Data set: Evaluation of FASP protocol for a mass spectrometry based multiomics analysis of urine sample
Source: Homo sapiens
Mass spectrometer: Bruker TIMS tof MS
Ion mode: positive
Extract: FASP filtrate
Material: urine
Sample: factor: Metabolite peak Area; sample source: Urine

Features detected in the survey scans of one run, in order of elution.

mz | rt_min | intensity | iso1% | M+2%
342.114 | 5.18 | 1.7e3 | - | -
375.182 | 5.19 | 7.9e3 | 22 | -
297.141 | 5.19 | 4.7e3 | - | -
375.135 | 5.19 | 4.2e3 | 20 | -
137.044 | 5.19 | 3.9e3 | - | -
320.177 | 5.19 | 3.1e3 | 26 | -
726.823 | 5.19 | 2.9e3 | 107 | -
269.110 | 5.19 | 2.9e3 | - | -
180.009 | 5.20 | 9.6e3 | 8 | -
55.028 | 5.20 | 7.0e3 | - | -
301.074 | 5.20 | 7.0e3 | - | -
169.033 | 5.20 | 6.2e3 | - | -
262.089 | 5.20 | 5.8e3 | - | -
81.032 | 5.20 | 4.5e3 | - | -
436.122 | 5.20 | 3.3e3 | 43 | -
266.066 | 5.20 | 2.9e3 | - | -
144.064 | 5.20 | 2.1e3 | - | -
82.039 | 5.20 | 2.1e3 | - | -
178.086 | 5.20 | 2.1e3 | - | -
244.078 | 5.20 | 1.9e3 | - | -
496.186 | 5.20 | 1.9e3 | - | -
292.099 | 5.21 | 6.4e3 | - | -
116.069 | 5.21 | 4.0e3 | - | -
264.087 | 5.21 | 2.4e3 | - | -
310.125 | 5.21 | 2.3e3 | - | -
281.103 | 5.21 | 2.3e3 | - | -
423.155 | 5.21 | 2.2e3 | 30 | -
290.076 | 5.21 | 2.1e3 | - | -
314.081 | 5.22 | 6.0e3 | 20 | -
342.077 | 5.22 | 4.1e3 | 19 | -
86.095 | 5.22 | 4.1e3 | - | -
360.124 | 5.22 | 3.3e3 | 22 | -
291.094 | 5.22 | 3.1e3 | - | -
127.048 | 5.22 | 2.8e3 | - | -
148.037 | 5.22 | 2.7e3 | - | -
230.136 | 5.22 | 2.5e3 | - | -
248.056 | 5.22 | 2.1e3 | - | -
243.131 | 5.22 | 1.9e3 | - | -
389.151 | 5.22 | 1.9e3 | - | -
329.166 | 5.22 | 1.9e3 | - | -
165.064 | 5.23 | 9.3e3 | - | -
378.134 | 5.23 | 7.0e3 | 18 | -
382.130 | 5.23 | 6.7e3 | 25 | -
267.074 | 5.23 | 4.9e3 | 17 | -
166.048 | 5.23 | 4.8e3 | - | -
336.115 | 5.23 | 4.7e3 | - | -
462.136 | 5.23 | 3.9e3 | 17 | 17
266.146 | 5.23 | 3.6e3 | - | -
213.085 | 5.23 | 3.1e3 | - | -
272.121 | 5.23 | 2.6e3 | - | -
267.120 | 5.23 | 2.5e3 | 32 | -
313.080 | 5.23 | 2.4e3 | - | -
197.053 | 5.23 | 1.9e3 | - | -
402.138 | 5.23 | 1.8e3 | - | -
183.074 | 5.23 | 1.8e3 | - | -
411.144 | 5.23 | 1.8e3 | 40 | -
364.059 | 5.24 | 3.0e3 | - | -
316.063 | 5.24 | 2.8e3 | - | -
356.166 | 5.25 | 9.2e3 | 22 | -
317.203 | 5.25 | 6.1e3 | - | -
302.192 | 5.25 | 5.2e3 | 22 | -
384.134 | 5.25 | 2.3e3 | - | -
366.114 | 5.25 | 1.7e3 | - | -
70.064 | 5.26 | 6.6e3 | - | -
418.126 | 5.26 | 4.1e3 | - | -
237.084 | 5.26 | 3.4e3 | - | -
140.032 | 5.26 | 3.2e3 | - | -
414.175 | 5.26 | 2.8e3 | 18 | 23
286.136 | 5.26 | 2.4e3 | - | -
80.049 | 5.26 | 2.0e3 | - | -
381.124 | 5.26 | 2.0e3 | - | -
394.122 | 5.26 | 2.0e3 | - | -
438.181 | 5.27 | 7.0e3 | 23 | -
261.085 | 5.27 | 3.7e3 | - | -
195.110 | 5.27 | 3.1e3 | - | -
271.072 | 5.27 | 2.9e3 | - | -
233.089 | 5.27 | 2.2e3 | - | -
400.142 | 5.27 | 1.9e3 | - | -
169.095 | 5.28 | 6.0e3 | 13 | -
253.113 | 5.28 | 5.4e3 | 20 | -
356.093 | 5.28 | 4.4e3 | - | -
279.094 | 5.28 | 3.7e3 | 17 | -
200.053 | 5.28 | 2.7e3 | - | -
369.123 | 5.28 | 2.6e3 | 29 | -
257.110 | 5.28 | 2.3e3 | - | -
168.063 | 5.28 | 1.9e3 | - | -
242.183 | 5.28 | 1.8e3 | - | -
174.089 | 5.29 | 8.5e3 | - | -
220.059 | 5.29 | 4.3e3 | - | -
283.071 | 5.29 | 2.8e3 | - | -
357.208 | 5.29 | 2.3e3 | - | -
197.089 | 5.29 | 2.0e3 | - | -
512.212 | 5.29 | 1.8e3 | - | -
221.089 | 5.30 | 6.3e3 | - | -
447.108 | 5.30 | 4.3e3 | 25 | -
328.219 | 5.30 | 3.3e3 | 27 | -
315.187 | 5.30 | 2.5e3 | - | -
492.178 | 5.30 | 2.3e3 | 33 | -
125.021 | 5.30 | 2.3e3 | - | -
443.129 | 5.30 | 1.9e3 | - | -
